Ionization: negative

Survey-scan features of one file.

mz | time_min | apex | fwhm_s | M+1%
113.027 | 3.15 | 8.7e0 | 4 | -
393.106 | 3.16 | 4.7e1 | 3 | -
476.996 | 3.16 | 2.4e1 | 4 | -
101.027 | 3.16 | 2.2e1 | 3 | -
656.152 | 3.18 | 5.0e1 | 3 | -
137.012 | 3.19 | 5.0e1 | 7 | -
1474.524 | 3.20 | 4.2e1 | 3 | 56
359.110 | 3.20 | 1.8e1 | 4 | -
103.929 | 3.20 | 7.1e0 | 4 | -
605.168 | 3.21 | 2.6e1 | 3 | -
385.116 | 3.21 | 4.9e1 | 3 | -
109.032 | 3.21 | 1.1e1 | 2 | -
134.989 | 3.21 | 1.0e1 | 7 | -
191.036 | 3.22 | 3.5e1 | 2 | -
223.065 | 3.22 | 2.1e1 | 2 | -
459.083 | 3.22 | 5.6e0 | 4 | -
303.011 | 3.23 | 8.1e0 | 4 | -
135.043 | 3.24 | 1.9e1 | 4 | -
183.018 | 3.24 | 1.5e1 | 3 | -
162.985 | 3.25 | 1.2e1 | 5 | -
101.939 | 3.26 | 5.1e0 | 4 | -
113.027 | 3.26 | 5.0e0 | 5 | -
267.096 | 3.27 | 6.4e1 | 3 | -
475.148 | 3.27 | 4.7e1 | 3 | -
515.171 | 3.27 | 2.7e1 | 3 | -
1617.564 | 3.27 | 1.7e1 | 5 | -
441.060 | 3.27 | 9.3e0 | 3 | -
784.154 | 3.28 | 2.7e1 | 3 | -
112.987 | 3.28 | 9.1e0 | 3 | -
161.060 | 3.28 | 7.1e0 | 3 | -
399.091 | 3.28 | 5.1e0 | 3 | -
679.238 | 3.28 | 5.1e0 | 5 | -
388.079 | 3.29 | 6.2e1 | 3 | -
486.054 | 3.29 | 5.6e1 | 3 | -
146.941 | 3.29 | 1.2e1 | 3 | -
518.015 | 3.29 | 5.1e0 | 5 | -
1091.294 | 3.30 | 3.0e1 | 3 | -
116.933 | 3.30 | 2.6e1 | 4 | -
178.983 | 3.30 | 1.0e1 | 5 | -
145.935 | 3.30 | 5.1e0 | 3 | -
1049.395 | 3.30 | 5.1e0 | 5 | -
470.045 | 3.32 | 1.7e1 | 3 | -
323.134 | 3.32 | 1.5e1 | 3 | -
119.004 | 3.32 | 4.5e0 | 4 | -
134.994 | 3.32 | 1.3e1 | 7 | -
175.061 | 3.32 | 1.1e1 | 5 | -
103.919 | 3.32 | 9.6e0 | 4 | -
117.935 | 3.32 | 5.0e0 | 8 | -
784.167 | 3.33 | 3.7e1 | 5 | -
102.952 | 3.33 | 2.0e1 | 23 | -
451.137 | 3.33 | 1.3e1 | 3 | -
229.033 | 3.33 | 6.1e0 | 4 | -
100.935 | 3.33 | 5.1e0 | 3 | -
1031.289 | 3.38 | 6.6e1 | 2 | 95
494.334 | 3.38 | 4.1e1 | 5 | -
183.021 | 3.38 | 1.5e1 | 10 | -
1043.150 | 3.39 | 6.7e1 | 2 | -
1025.167 | 3.39 | 4.8e1 | 4 | -
594.034 | 3.39 | 4.5e1 | 4 | -
534.094 | 3.39 | 4.0e1 | 5 | -
234.086 | 3.39 | 2.8e1 | 2 | -
596.037 | 3.39 | 1.6e1 | 3 | -
115.925 | 3.39 | 1.5e1 | 3 | -
492.906 | 3.40 | 6.0e1 | 3 | -
1139.122 | 3.40 | 3.0e1 | 3 | -
565.054 | 3.40 | 2.0e1 | 5 | -
210.906 | 3.40 | 1.9e1 | 3 | -
498.339 | 3.40 | 1.6e1 | 3 | -
565.036 | 3.41 | 2.3e1 | 3 | -
654.179 | 3.41 | 1.8e1 | 5 | -
626.151 | 3.41 | 1.3e1 | 3 | -
481.062 | 3.42 | 6.6e1 | 4 | -
259.015 | 3.42 | 6.3e1 | 4 | -
978.122 | 3.42 | 6.3e1 | 4 | -
950.023 | 3.42 | 5.0e1 | 2 | -
1093.058 | 3.42 | 2.7e1 | 3 | -
152.899 | 3.42 | 2.4e1 | 3 | -
445.046 | 3.42 | 5.8e1 | 2 | -
477.042 | 3.42 | 5.7e1 | 3 | -
933.106 | 3.42 | 4.4e1 | 3 | -
546.987 | 3.43 | 5.4e1 | 4 | -
372.052 | 3.43 | 5.3e1 | 10 | -
886.108 | 3.43 | 4.9e1 | 2 | -
703.068 | 3.43 | 2.2e1 | 3 | -
921.090 | 3.43 | 1.4e1 | 4 | -
137.016 | 3.44 | 6.5e1 | 5 | -
769.214 | 3.44 | 5.3e1 | 3 | 27
499.966 | 3.44 | 2.7e1 | 3 | -
530.037 | 3.45 | 4.2e1 | 4 | -
419.122 | 3.45 | 2.6e1 | 3 | -
1056.860 | 3.45 | 1.3e1 | 4 | -
402.105 | 3.48 | 1.0e1 | 3 | -
160.044 | 3.50 | 4.6e1 | 3 | -
118.999 | 3.50 | 5.2e0 | 3 | -
444.010 | 3.51 | 7.1e0 | 4 | -
475.152 | 3.53 | 3.9e1 | 2 | -
372.048 | 3.53 | 4.4e1 | 11 | -
144.051 | 3.53 | 1.5e1 | 3 | -
112.991 | 3.53 | 8.1e0 | 6 | -
1216.429 | 3.54 | 3.6e1 | 5 | 51
771.182 | 3.54 | 9.1e0 | 4 | -
785.135 | 3.55 | 1.6e1 | 5 | -
430.164 | 3.55 | 6.1e0 | 4 | -
772.221 | 3.55 | 6.1e0 | 5 | -
115.929 | 3.55 | 5.4e0 | 4 | -
176.015 | 3.56 | 3.5e1 | 2 | -
455.106 | 3.56 | 3.4e1 | 4 | -
469.049 | 3.56 | 1.0e1 | 5 | -
498.016 | 3.57 | 4.7e1 | 3 | -
103.922 | 3.57 | 1.1e1 | 8 | -
547.167 | 3.57 | 8.1e0 | 5 | -
758.213 | 3.57 | 6.4e0 | 4 | -
178.983 | 3.58 | 1.2e1 | 5 | -
1602.024 | 3.58 | 5.1e0 | 5 | -
1376.480 | 3.60 | 2.1e1 | 4 | -
175.059 | 3.60 | 1.8e1 | 4 | -
1377.998 | 3.60 | 1.3e1 | 5 | -
1288.937 | 3.60 | 1.0e1 | 4 | 50
173.874 | 3.60 | 7.1e0 | 3 | -
190.928 | 3.61 | 9.1e0 | 4 | -
229.024 | 3.61 | 5.1e0 | 4 | -
464.124 | 3.62 | 4.7e1 | 3 | -
101.946 | 3.62 | 6.8e0 | 5 | -
116.933 | 3.63 | 3.4e1 | 4 | -
372.043 | 3.64 | 2.9e1 | 5 | -
1537.548 | 3.64 | 1.9e1 | 4 | -
315.035 | 3.64 | 6.0e1 | 3 | -
102.953 | 3.64 | 2.1e1 | 24 | -
1538.014 | 3.64 | 1.7e1 | 4 | -
103.926 | 3.64 | 1.2e1 | 16 | -
786.182 | 3.64 | 5.1e0 | 5 | -
1537.041 | 3.66 | 1.6e1 | 6 | -
103.921 | 3.66 | 1.2e1 | 9 | -
210.959 | 3.66 | 7.1e0 | 4 | -
183.019 | 3.67 | 1.9e1 | 17 | -
785.152 | 3.69 | 1.2e1 | 6 | -
447.064 | 3.70 | 5.7e1 | 7 | -
1697.588 | 3.70 | 1.3e1 | 4 | -
137.013 | 3.70 | 5.2e1 | 98 | -
338.114 | 3.70 | 1.8e1 | 4 | -
1384.001 | 3.70 | 1.1e1 | 3 | -
306.081 | 3.70 | 5.1e0 | 5 | -
372.050 | 3.71 | 4.2e1 | 3 | -
122.027 | 3.71 | 1.6e1 | 3 | -
479.067 | 3.71 | 1.2e1 | 4 | -
386.123 | 3.71 | 1.1e1 | 4 | -
146.945 | 3.72 | 1.0e1 | 7 | -
351.127 | 3.73 | 6.8e1 | 4 | -
493.115 | 3.73 | 2.7e1 | 4 | -
968.251 | 3.74 | 1.4e1 | 3 | -
1857.162 | 3.74 | 1.1e1 | 5 | -
775.184 | 3.75 | 4.7e1 | 3 | -
385.121 | 3.75 | 4.6e1 | 7 | -
890.123 | 3.75 | 1.7e1 | 4 | -
372.045 | 3.75 | 3.2e1 | 3 | -
784.147 | 3.76 | 1.9e1 | 8 | -
101.029 | 3.76 | 1.8e1 | 6 | -
855.172 | 3.76 | 1.0e1 | 4 | -
1230.925 | 3.77 | 7.1e0 | 3 | -
134.989 | 3.79 | 1.1e1 | 13 | -
310.098 | 3.82 | 3.9e1 | 3 | -
232.043 | 3.83 | 4.1e1 | 4 | -
863.151 | 3.83 | 3.6e1 | 3 | -
499.110 | 3.83 | 1.5e1 | 3 | -
830.167 | 3.83 | 1.3e1 | 4 | -
367.114 | 3.84 | 6.2e1 | 4 | -
526.049 | 3.84 | 6.0e1 | 3 | -
222.060 | 3.84 | 4.4e1 | 3 | -
417.116 | 3.84 | 4.1e1 | 3 | -
385.317 | 3.84 | 2.8e1 | 3 | -
326.106 | 3.85 | 5.6e1 | 4 | -
861.146 | 3.85 | 4.7e1 | 4 | -
515.083 | 3.85 | 3.9e1 | 4 | -
372.049 | 3.85 | 3.7e1 | 4 | -
1649.318 | 3.85 | 3.3e1 | 3 | -
787.237 | 3.85 | 3.0e1 | 4 | -
970.086 | 3.85 | 3.0e1 | 4 | -
509.983 | 3.85 | 2.6e1 | 5 | -
601.074 | 3.85 | 2.3e1 | 2 | -
115.925 | 3.85 | 1.2e1 | 9 | -
856.168 | 3.86 | 5.8e1 | 4 | -
116.931 | 3.86 | 5.4e1 | 14 | -
866.170 | 3.86 | 3.3e1 | 4 | -
923.140 | 3.86 | 3.3e1 | 3 | -
165.058 | 3.86 | 3.0e1 | 4 | -
852.187 | 3.86 | 1.2e1 | 5 | -
528.038 | 3.86 | 7.3e1 | 4 | -
581.190 | 3.86 | 6.7e1 | 4 | -
896.133 | 3.86 | 3.8e1 | 2 | -
646.976 | 3.86 | 3.1e1 | 4 | -
969.078 | 3.86 | 2.8e1 | 3 | -
914.172 | 3.86 | 1.8e1 | 3 | -
629.967 | 3.87 | 3.2e1 | 5 | -
193.057 | 3.87 | 3.0e1 | 5 | -
595.177 | 3.88 | 6.4e1 | 4 | -
206.979 | 3.88 | 1.3e1 | 4 | -
468.154 | 3.89 | 6.4e1 | 3 | -
755.199 | 3.89 | 2.9e1 | 4 | -
609.154 | 3.91 | 6.0e1 | 3 | -
549.092 | 3.91 | 6.0e1 | 8 | -
693.100 | 3.92 | 1.2e1 | 3 | -
1011.075 | 3.93 | 5.9e1 | 4 | -
290.990 | 3.93 | 5.6e1 | 3 | -
571.998 | 3.93 | 4.6e1 | 4 | -
259.019 | 3.93 | 4.5e1 | 3 | -
857.179 | 3.93 | 2.8e1 | 3 | -
532.991 | 3.93 | 2.8e1 | 3 | -
692.932 | 3.93 | 2.4e1 | 3 | -
183.020 | 3.93 | 1.1e1 | 6 | -
476.055 | 3.94 | 7.3e1 | 2 | -
891.188 | 3.94 | 6.9e1 | 4 | -
877.178 | 3.94 | 6.7e1 | 3 | -
577.994 | 3.94 | 5.2e1 | 4 | -
713.116 | 3.94 | 3.4e1 | 2 | -
573.989 | 3.94 | 3.1e1 | 3 | -
791.074 | 3.94 | 2.7e1 | 3 | -
598.991 | 3.94 | 1.6e1 | 4 | -
772.207 | 3.94 | 1.5e1 | 4 | -
694.107 | 3.94 | 1.5e1 | 5 | -
652.134 | 3.95 | 2.8e1 | 5 | -
855.163 | 3.95 | 2.4e1 | 4 | -
880.171 | 3.95 | 2.2e1 | 3 | -
413.113 | 3.95 | 1.0e1 | 4 | -
607.025 | 3.95 | 8.1e0 | 4 | -
661.139 | 3.96 | 3.4e1 | 4 | -
551.185 | 3.97 | 6.6e1 | 5 | -
917.109 | 3.97 | 2.9e1 | 3 | -
579.969 | 3.97 | 1.4e1 | 4 | -
932.110 | 3.97 | 1.1e1 | 3 | -
885.152 | 3.97 | 1.0e1 | 3 | -
535.994 | 3.97 | 5.0e1 | 4 | -
922.119 | 3.97 | 2.1e1 | 3 | -
164.051 | 3.98 | 6.7e1 | 4 | -
265.077 | 3.98 | 6.4e1 | 3 | -
607.163 | 3.98 | 4.1e1 | 4 | -
473.090 | 3.98 | 2.5e1 | 3 | -
179.072 | 3.98 | 1.9e1 | 3 | -
487.043 | 3.98 | 1.5e1 | 4 | -
531.046 | 3.99 | 3.9e1 | 4 | -
740.220 | 3.99 | 2.1e1 | 3 | -
836.381 | 4.00 | 5.0e1 | 3 | -
183.021 | 4.00 | 1.3e1 | 4 | -
667.197 | 4.01 | 3.0e1 | 3 | -
607.176 | 4.02 | 2.0e1 | 3 | -
161.050 | 4.03 | 2.7e1 | 4 | -
492.115 | 4.03 | 6.0e1 | 4 | -
193.056 | 4.03 | 5.0e1 | 4 | -
102.953 | 4.03 | 2.2e1 | 6 | -
183.017 | 4.03 | 1.7e1 | 3 | -
195.074 | 4.04 | 2.0e1 | 4 | -
505.177 | 4.05 | 5.5e1 | 3 | -
356.112 | 4.05 | 1.8e1 | 4 | -
355.117 | 4.06 | 6.9e1 | 4 | -
173.879 | 4.06 | 1.1e1 | 9 | -
447.210 | 4.07 | 5.1e0 | 4 | -
635.063 | 4.08 | 6.0e1 | 4 | -
636.060 | 4.08 | 4.6e1 | 3 | -
546.137 | 4.08 | 3.2e1 | 3 | -
593.164 | 4.08 | 1.6e1 | 3 | -
117.932 | 4.08 | 9.1e0 | 7 | -
145.935 | 4.08 | 8.0e0 | 7 | -
738.222 | 4.08 | 2.9e1 | 3 | -
519.168 | 4.08 | 2.9e1 | 4 | -
748.252 | 4.08 | 2.1e1 | 4 | -
621.070 | 4.08 | 1.9e1 | 4 | -
518.157 | 4.08 | 1.3e1 | 3 | -
755.214 | 4.09 | 6.5e1 | 4 | -
293.117 | 4.09 | 1.2e1 | 4 | -
206.979 | 4.10 | 1.6e1 | 5 | -
403.170 | 4.12 | 2.1e1 | 3 | -
162.988 | 4.12 | 1.3e1 | 5 | -
623.203 | 4.13 | 2.6e1 | 5 | -
431.207 | 4.13 | 1.5e1 | 3 | -
482.081 | 4.13 | 1.0e1 | 4 | -
128.933 | 4.13 | 5.1e0 | 8 | -
102.948 | 4.14 | 2.3e1 | 5 | -
206.979 | 4.14 | 1.6e1 | 5 | -
178.987 | 4.14 | 8.2e0 | 4 | -
117.937 | 4.14 | 8.1e0 | 4 | -
692.071 | 4.14 | 6.1e1 | 5 | -
646.067 | 4.14 | 3.3e1 | 4 | -
551.189 | 4.14 | 2.5e1 | 4 | -
433.202 | 4.14 | 1.6e1 | 2 | -
596.164 | 4.14 | 1.4e1 | 3 | -
357.142 | 4.14 | 8.5e0 | 3 | -
721.114 | 4.15 | 5.1e0 | 4 | -
525.051 | 4.16 | 7.1e0 | 3 | -
205.060 | 4.17 | 1.4e1 | 5 | -
102.953 | 4.18 | 2.7e1 | 8 | -
703.203 | 4.18 | 1.2e1 | 4 | -
729.259 | 4.19 | 2.5e1 | 4 | -
389.123 | 4.19 | 1.8e1 | 4 | -
134.993 | 4.19 | 1.1e1 | 4 | -
668.233 | 4.19 | 9.1e0 | 5 | -
462.135 | 4.19 | 2.3e1 | 4 | -
351.164 | 4.19 | 2.0e1 | 4 | -
534.176 | 4.19 | 6.1e0 | 4 | -
183.018 | 4.20 | 1.2e1 | 6 | -
163.040 | 4.20 | 1.1e1 | 3 | -
100.939 | 4.21 | 8.1e0 | 4 | -
649.250 | 4.22 | 1.6e1 | 7 | -
183.023 | 4.24 | 1.4e1 | 5 | -
492.114 | 4.25 | 3.1e1 | 4 | -
509.139 | 4.25 | 2.2e1 | 3 | -
594.457 | 4.25 | 3.8e1 | 4 | -
591.271 | 4.25 | 3.3e1 | 2 | -
118.996 | 4.25 | 8.1e0 | 7 | -
661.144 | 4.26 | 6.1e1 | 3 | -
656.158 | 4.26 | 3.4e1 | 4 | 29
518.165 | 4.26 | 3.1e1 | 3 | -
385.128 | 4.26 | 3.0e1 | 5 | -
431.108 | 4.26 | 2.8e1 | 3 | -
741.089 | 4.26 | 2.5e1 | 4 | -
619.606 | 4.26 | 2.2e1 | 3 | 59
646.576 | 4.26 | 1.7e1 | 3 | -
970.191 | 4.27 | 6.0e1 | 4 | -
262.076 | 4.27 | 5.2e1 | 3 | -
709.127 | 4.27 | 4.8e1 | 5 | -
711.095 | 4.27 | 3.1e1 | 4 | -
597.183 | 4.28 | 3.9e1 | 2 | -
996.241 | 4.28 | 2.7e1 | 3 | -
404.093 | 4.29 | 6.0e1 | 3 | -
418.040 | 4.29 | 1.5e1 | 4 | -
161.046 | 4.30 | 3.7e1 | 3 | -
101.026 | 4.30 | 3.5e1 | 3 | -
997.259 | 4.30 | 1.6e1 | 4 | -
161.050 | 4.30 | 2.8e1 | 4 | -
267.087 | 4.33 | 1.1e1 | 3 | -
178.985 | 4.33 | 8.1e0 | 5 | -
103.922 | 4.34 | 1.2e1 | 7 | -
708.209 | 4.35 | 1.5e1 | 5 | -
134.991 | 4.35 | 1.0e1 | 3 | -
513.218 | 4.36 | 6.6e1 | 3 | -
777.271 | 4.36 | 3.2e1 | 6 | -
190.929 | 4.36 | 9.1e0 | 6 | -
722.091 | 4.36 | 5.1e0 | 4 | -
792.132 | 4.36 | 7.1e0 | 3 | -
757.201 | 4.36 | 4.9e0 | 4 | -
577.158 | 4.37 | 1.1e1 | 3 | -
100.934 | 4.38 | 9.1e0 | 4 | -
493.067 | 4.38 | 6.1e0 | 5 | -
162.989 | 4.39 | 1.4e1 | 6 | -
178.980 | 4.39 | 1.3e1 | 8 | -
101.029 | 4.39 | 1.2e1 | 4 | -
494.093 | 4.40 | 4.9e1 | 3 | 28
478.094 | 4.40 | 2.8e1 | 4 | -
103.925 | 4.40 | 1.2e1 | 6 | -
785.166 | 4.40 | 7.1e0 | 6 | -
567.065 | 4.41 | 1.8e1 | 4 | -
519.159 | 4.42 | 6.1e0 | 4 | -
118.991 | 4.42 | 6.1e0 | 2 | -
115.925 | 4.43 | 1.3e1 | 3 | -
419.141 | 4.44 | 5.0e1 | 3 | -
223.073 | 4.44 | 2.5e1 | 5 | -
777.281 | 4.45 | 2.9e1 | 4 | -
173.881 | 4.45 | 1.2e1 | 3 | -
162.985 | 4.46 | 1.1e1 | 11 | -
145.936 | 4.46 | 1.1e1 | 7 | -
492.100 | 4.47 | 1.5e1 | 5 | -
579.199 | 4.47 | 7.9e0 | 5 | -
118.994 | 4.47 | 6.8e0 | 3 | -
193.054 | 4.48 | 1.6e1 | 5 | -
566.101 | 4.50 | 6.6e1 | 3 | -
102.950 | 4.50 | 2.8e1 | 16 | -
779.097 | 4.50 | 1.0e1 | 3 | -
521.103 | 4.51 | 4.1e1 | 4 | -
525.055 | 4.52 | 6.1e1 | 5 | -
183.016 | 4.52 | 1.4e1 | 3 | -
135.974 | 4.52 | 8.1e0 | 2 | -
578.989 | 4.53 | 5.9e1 | 4 | -
1011.061 | 4.53 | 4.2e1 | 3 | -
445.048 | 4.53 | 3.6e1 | 4 | -
529.984 | 4.54 | 3.8e1 | 5 | -
152.897 | 4.54 | 2.9e1 | 3 | -
184.868 | 4.54 | 1.4e1 | 3 | -
514.197 | 4.55 | 2.4e1 | 4 | -
510.064 | 4.56 | 5.3e1 | 7 | -
652.256 | 4.56 | 9.1e0 | 4 | -
421.179 | 4.57 | 2.1e1 | 3 | -
501.159 | 4.58 | 4.7e1 | 3 | -
492.106 | 4.59 | 2.6e1 | 4 | -
984.166 | 4.59 | 2.5e1 | 4 | -
1055.243 | 4.60 | 4.7e1 | 3 | -
929.252 | 4.60 | 2.8e1 | 5 | -
117.936 | 4.60 | 1.1e1 | 3 | -
577.402 | 4.61 | 4.3e1 | 3 | -
581.046 | 4.61 | 4.3e1 | 3 | -
729.057 | 4.61 | 3.3e1 | 3 | -
753.228 | 4.61 | 3.1e1 | 6 | -
593.158 | 4.61 | 3.0e1 | 5 | -
575.968 | 4.61 | 2.9e1 | 3 | -
372.050 | 4.61 | 2.4e1 | 3 | -
746.020 | 4.61 | 1.1e1 | 3 | -
665.137 | 4.62 | 7.2e1 | 4 | -
892.692 | 4.62 | 5.2e1 | 3 | 84
795.236 | 4.62 | 4.5e1 | 4 | -
672.086 | 4.62 | 4.1e1 | 3 | -
647.140 | 4.62 | 3.5e1 | 4 | -
919.160 | 4.62 | 3.2e1 | 2 | -
778.013 | 4.62 | 2.1e1 | 3 | -
